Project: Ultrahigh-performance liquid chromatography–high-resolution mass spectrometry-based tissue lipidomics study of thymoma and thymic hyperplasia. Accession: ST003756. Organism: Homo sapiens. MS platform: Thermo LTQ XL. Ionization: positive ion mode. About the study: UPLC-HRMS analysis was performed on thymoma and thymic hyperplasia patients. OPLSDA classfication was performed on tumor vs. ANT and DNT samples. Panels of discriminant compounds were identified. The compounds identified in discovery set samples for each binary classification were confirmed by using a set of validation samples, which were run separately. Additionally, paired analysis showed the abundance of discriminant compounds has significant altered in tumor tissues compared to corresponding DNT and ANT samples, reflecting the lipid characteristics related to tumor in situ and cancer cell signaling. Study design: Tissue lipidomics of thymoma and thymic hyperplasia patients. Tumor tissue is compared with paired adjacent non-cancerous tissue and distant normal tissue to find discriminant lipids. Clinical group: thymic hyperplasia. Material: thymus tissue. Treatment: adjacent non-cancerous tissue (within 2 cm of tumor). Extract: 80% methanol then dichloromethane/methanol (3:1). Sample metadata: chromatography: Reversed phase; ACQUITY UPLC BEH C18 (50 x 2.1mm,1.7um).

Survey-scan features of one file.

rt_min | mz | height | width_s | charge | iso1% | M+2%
1.12 | 667.977 | 3.7e3 | 6 | - | - | -
1.12 | 289.273 | 3.0e3 | 4 | - | - | -
1.12 | 921.113 | 3.0e3 | 4 | - | - | -
1.12 | 114.110 | 2.9e3 | 11 | - | - | -
1.14 | 145.169 | 5.5e4 | 16 | - | - | -
1.14 | 111.091 | 5.2e4 | 12 | - | - | -
1.14 | 427.424 | 2.5e4 | 6 | 1 | 22 | -
1.14 | 689.488 | 6.3e3 | 4 | 2 | 87 | -
1.14 | 270.315 | 6.3e3 | 5 | - | - | -
1.14 | 103.122 | 6.2e3 | 10 | - | - | -
1.14 | 554.438 | 4.9e3 | 5 | - | - | -
1.14 | 384.934 | 4.7e3 | 15 | - | - | -
1.15 | 116.143 | 2.9e4 | 18 | - | - | -
1.15 | 496.419 | 2.8e4 | 8 | 1 | 19 | -
1.15 | 645.464 | 8.6e3 | 5 | 2 | 57 | -
1.15 | 600.423 | 7.4e3 | 5 | - | - | -
1.15 | 265.008 | 6.7e3 | 19 | - | - | -
1.15 | 546.367 | 4.2e3 | 20 | - | - | -
1.15 | 877.087 | 4.2e3 | 5 | - | - | -
1.15 | 379.367 | 3.8e3 | 5 | - | - | -
1.15 | 354.322 | 3.1e3 | 8 | - | - | -
1.15 | 275.212 | 2.9e3 | 22 | - | - | -
1.17 | 436.341 | 6.2e4 | 13 | 1 | 13 | -
1.17 | 452.393 | 3.5e4 | 8 | 1 | 21 | -
1.17 | 363.309 | 3.4e4 | 5 | 1 | 17 | -
1.17 | 250.956 | 3.4e4 | 15 | - | - | -
1.17 | 324.216 | 1.7e4 | 10 | - | - | -
1.17 | 372.346 | 1.0e4 | 6 | - | - | -
1.17 | 623.449 | 7.7e3 | 5 | 2 | 67 | -
1.17 | 480.424 | 6.1e3 | 6 | - | - | -
1.17 | 601.438 | 5.0e3 | 4 | 2 | 101 | -
1.17 | 558.352 | 3.9e3 | 9 | - | - | -
1.17 | 450.377 | 3.9e3 | 4 | - | - | -
1.17 | 832.560 | 3.3e3 | 4 | - | - | -
1.17 | 606.505 | 2.8e3 | 4 | - | - | -
1.19 | 422.346 | 1.3e4 | 5 | - | - | -
1.19 | 436.397 | 8.1e3 | 8 | - | - | -
1.19 | 579.425 | 7.0e3 | 5 | 2 | 43 | -
1.19 | 444.378 | 6.9e3 | 5 | - | - | -
1.19 | 182.165 | 4.6e3 | 13 | - | - | -
1.19 | 274.280 | 2.9e3 | 13 | - | - | -
1.21 | 408.367 | 4.3e4 | 9 | 1 | 9 | -
1.21 | 184.180 | 1.0e4 | 17 | - | - | -
1.21 | 476.215 | 9.5e3 | 5 | - | - | -
1.21 | 143.154 | 7.9e3 | 18 | - | - | -
1.21 | 399.320 | 7.8e3 | 4 | - | - | -
1.21 | 227.211 | 5.7e3 | 8 | - | - | -
1.21 | 557.410 | 5.7e3 | 5 | 2 | 64 | -
1.21 | 191.142 | 3.9e3 | 14 | - | - | -
1.21 | 205.085 | 3.7e3 | 38 | - | - | -
1.21 | 373.097 | 2.9e3 | 5 | - | - | -
1.23 | 256.263 | 5.9e4 | 5 | 1 | 8 | -
1.23 | 537.533 | 5.1e4 | 4 | 1 | 17 | -
1.23 | 371.100 | 4.8e4 | 5 | - | - | -
1.23 | 173.132 | 8.9e3 | 9 | - | - | -
1.23 | 372.099 | 5.9e3 | 4 | - | - | -
1.23 | 198.754 | 4.7e3 | 37 | - | - | -
1.23 | 270.242 | 4.0e3 | 6 | - | - | -
1.23 | 444.361 | 3.9e3 | 8 | - | - | -
1.23 | 482.151 | 3.5e3 | 8 | - | - | -
1.23 | 273.289 | 3.2e3 | 4 | - | - | -
1.23 | 218.138 | 3.0e3 | 37 | - | - | -
1.23 | 667.597 | 2.9e3 | 6 | - | - | -
1.24 | 327.336 | 4.7e4 | 5 | 1 | 12 | -
1.24 | 458.304 | 1.4e4 | 6 | - | - | -
1.24 | 230.247 | 8.9e3 | 9 | - | - | -
1.24 | 550.384 | 8.4e3 | 8 | 1 | 34 | -
1.24 | 532.225 | 7.8e3 | 5 | - | - | -
1.24 | 366.230 | 7.6e3 | 5 | - | - | -
1.24 | 431.157 | 4.9e3 | 5 | - | - | -
1.24 | 472.355 | 4.6e3 | 5 | - | - | -
1.24 | 535.398 | 4.3e3 | 5 | 2 | 47 | -
1.24 | 513.385 | 3.8e3 | 5 | - | - | -
1.24 | 209.153 | 3.3e3 | 9 | - | - | -
1.24 | 1052.763 | 2.9e3 | 5 | - | - | -
1.24 | 398.247 | 2.8e3 | 9 | - | - | -
1.26 | 562.481 | 5.6e4 | 5 | 1 | 26 | 4
1.26 | 272.222 | 3.3e3 | 10 | - | - | -
1.26 | 379.246 | 2.9e3 | 16 | - | - | -
1.28 | 917.782 | 3.1e4 | 5 | 1 | 64 | 15
1.28 | 682.517 | 2.5e4 | 7 | 1 | 45 | 9
1.28 | 523.243 | 1.9e4 | 7 | 1 | 29 | -
1.28 | 556.527 | 6.2e3 | 5 | - | - | -
1.28 | 376.317 | 5.8e3 | 7 | - | - | -
1.28 | 696.506 | 5.3e3 | 7 | - | - | -
1.28 | 413.322 | 5.0e3 | 4 | - | - | -
1.28 | 988.766 | 4.2e3 | 6 | - | - | -
1.28 | 347.314 | 4.1e3 | 8 | - | - | -
1.28 | 198.757 | 3.9e3 | 15 | - | - | -
1.28 | 527.293 | 3.0e3 | 17 | - | - | -
1.29 | 508.337 | 2.7e4 | 5 | 1 | 17 | -
1.29 | 966.788 | 2.6e4 | 5 | 1 | 55 | -
1.29 | 437.191 | 1.1e4 | 6 | - | - | -
1.29 | 282.284 | 6.0e3 | 7 | - | - | -
1.29 | 585.530 | 5.7e3 | 6 | - | - | -
1.29 | 770.489 | 5.3e3 | 7 | - | - | -
1.29 | 1036.751 | 5.0e3 | 5 | 1 | 55 | -
1.29 | 453.165 | 3.6e3 | 8 | - | - | -
1.29 | 1082.753 | 3.4e3 | 6 | - | - | -
1.29 | 128.070 | 2.9e3 | 14 | - | - | -
1.31 | 686.572 | 6.0e4 | 6 | 1 | 26 | 7
1.31 | 707.500 | 3.8e4 | 6 | 1 | 40 | 9
1.31 | 690.530 | 3.0e4 | 5 | - | - | -
1.31 | 102.091 | 2.9e4 | 127 | - | - | -
1.31 | 415.235 | 2.3e4 | 7 | 1 | 12 | -
1.31 | 386.325 | 2.0e4 | 6 | 1 | 24 | -
1.31 | 634.536 | 1.6e4 | 4 | 1 | 46 | -
1.31 | 745.510 | 1.4e4 | 5 | 1 | 36 | -
1.31 | 146.165 | 1.4e4 | 9 | - | - | -
1.31 | 105.042 | 1.3e4 | 5 | - | - | -
1.31 | 196.871 | 9.6e3 | 12 | - | - | -
1.31 | 313.273 | 8.7e3 | 6 | - | - | -
1.31 | 424.280 | 8.1e3 | 6 | - | - | -
1.31 | 706.503 | 7.4e3 | 5 | - | - | -
1.31 | 916.750 | 7.1e3 | 5 | - | - | -
1.31 | 769.469 | 7.1e3 | 4 | - | - | -
1.31 | 801.486 | 6.9e3 | 6 | - | - | -
1.31 | 258.279 | 6.5e3 | 9 | - | - | -
1.31 | 122.080 | 5.5e3 | 7 | - | - | -
1.31 | 920.685 | 4.1e3 | 5 | - | - | -
1.31 | 589.564 | 4.0e3 | 5 | - | - | -
1.31 | 753.503 | 3.8e3 | 7 | - | - | -
1.31 | 429.151 | 3.8e3 | 13 | - | - | -
1.31 | 1012.792 | 3.4e3 | 6 | - | - | -
1.31 | 340.393 | 3.4e3 | 5 | - | - | -
1.31 | 965.755 | 3.0e3 | 4 | - | - | -
1.31 | 374.302 | 3.0e3 | 5 | - | - | -
1.31 | 965.584 | 3.0e3 | 13 | - | - | -
1.33 | 549.317 | 4.5e4 | 7 | 1 | 28 | -
1.33 | 364.341 | 3.8e4 | 10 | 1 | 13 | -
1.33 | 461.304 | 3.6e4 | 7 | 1 | 19 | -
1.33 | 384.346 | 2.4e4 | 13 | - | - | -
1.33 | 331.283 | 1.5e4 | 6 | - | - | -
1.33 | 308.294 | 1.2e4 | 5 | - | - | -
1.33 | 565.401 | 8.8e3 | 6 | 1 | 48 | -
1.33 | 406.328 | 7.5e3 | 6 | - | - | -
1.33 | 565.289 | 7.0e3 | 8 | 1 | 51 | -
1.33 | 612.554 | 6.7e3 | 6 | - | - | -
1.33 | 635.480 | 5.8e3 | 6 | 1 | 37 | -
1.33 | 236.167 | 4.9e3 | 9 | - | - | -
1.33 | 227.164 | 4.4e3 | 10 | - | - | -
1.33 | 296.294 | 4.2e3 | 7 | - | - | -
1.33 | 226.180 | 4.0e3 | 10 | - | - | -
1.33 | 1085.756 | 3.8e3 | 5 | - | - | -
1.33 | 636.514 | 3.4e3 | 6 | - | - | -
1.33 | 175.118 | 2.9e3 | 15 | - | - | -
1.35 | 545.364 | 2.7e4 | 18 | - | - | -
1.35 | 535.224 | 1.2e4 | 8 | - | - | -
1.35 | 447.251 | 7.9e3 | 8 | - | - | -
1.35 | 488.392 | 6.7e3 | 13 | 1 | 42 | -
1.35 | 392.372 | 5.5e3 | 14 | - | - | -
1.35 | 876.657 | 3.9e3 | 6 | - | - | -
1.35 | 469.233 | 3.9e3 | 11 | - | - | -
1.35 | 116.081 | 3.1e3 | 11 | - | - | -
1.35 | 823.468 | 3.1e3 | 7 | - | - | -
1.35 | 847.489 | 3.0e3 | 5 | - | - | -
1.36 | 714.603 | 6.2e4 | 5 | 1 | 31 | 5
1.36 | 713.606 | 9.4e3 | 6 | - | - | -
1.36 | 832.632 | 5.9e3 | 6 | - | - | -
1.36 | 294.279 | 3.1e3 | 8 | - | - | -
1.36 | 483.222 | 2.9e3 | 7 | - | - | -
1.38 | 429.403 | 2.0e4 | 26 | 1 | 22 | -
1.38 | 320.315 | 1.6e4 | 6 | 1 | 20 | -
1.38 | 350.304 | 3.4e3 | 6 | - | - | -
1.38 | 303.289 | 2.9e3 | 9 | - | - | -
1.40 | 615.580 | 8.6e3 | 7 | 1 | 40 | -
1.40 | 196.872 | 5.7e3 | 4 | - | - | -
1.40 | 348.346 | 5.3e3 | 4 | - | - | -
1.40 | 186.148 | 4.2e3 | 11 | - | - | -
1.42 | 788.605 | 4.9e3 | 6 | 1 | 43 | -
1.44 | 632.185 | 4.3e3 | 7 | - | - | -
1.44 | 180.080 | 3.0e3 | 13 | - | - | -
1.45 | 111.091 | 6.1e4 | 19 | - | - | -
1.45 | 351.336 | 3.1e4 | 9 | 1 | 12 | -
1.45 | 606.507 | 1.2e4 | 6 | 1 | 26 | -
1.45 | 558.435 | 7.1e3 | 7 | 1 | 35 | -
1.45 | 667.611 | 5.8e3 | 8 | 1 | 44 | -
1.45 | 791.559 | 4.1e3 | 6 | 2 | 71 | -
1.47 | 426.465 | 1.5e4 | 7 | 1 | 23 | -
1.47 | 769.544 | 7.2e3 | 6 | 2 | 54 | -
1.47 | 744.580 | 5.8e3 | 7 | 1 | 27 | -
1.47 | 470.324 | 4.1e3 | 6 | - | - | -
1.47 | 510.389 | 3.8e3 | 7 | - | - | -
1.47 | 265.195 | 3.0e3 | 54 | - | - | -
1.49 | 145.169 | 6.1e4 | 75 | - | - | -
1.49 | 747.530 | 6.2e3 | 7 | 2 | 78 | -
1.49 | 648.387 | 3.0e3 | 6 | - | - | -
1.51 | 700.553 | 5.2e3 | 6 | - | - | -
1.51 | 221.060 | 5.1e3 | 22 | - | - | -
1.51 | 676.418 | 5.0e3 | 8 | - | - | -
1.51 | 466.327 | 3.1e3 | 8 | - | - | -
1.53 | 978.662 | 1.0e4 | 7 | 1 | 66 | 23
1.53 | 725.518 | 8.3e3 | 7 | 2 | 80 | -
1.53 | 950.631 | 8.0e3 | 8 | 1 | 67 | 22
1.53 | 196.872 | 5.4e3 | 17 | - | - | -
1.53 | 632.521 | 5.3e3 | 8 | 1 | 31 | -
1.55 | 378.999 | 3.9e3 | 21 | - | - | -
1.57 | 115.122 | 6.7e4 | 8 | - | - | -
1.57 | 111.091 | 6.1e4 | 15 | - | - | -
1.57 | 130.158 | 2.3e4 | 36 | - | - | -
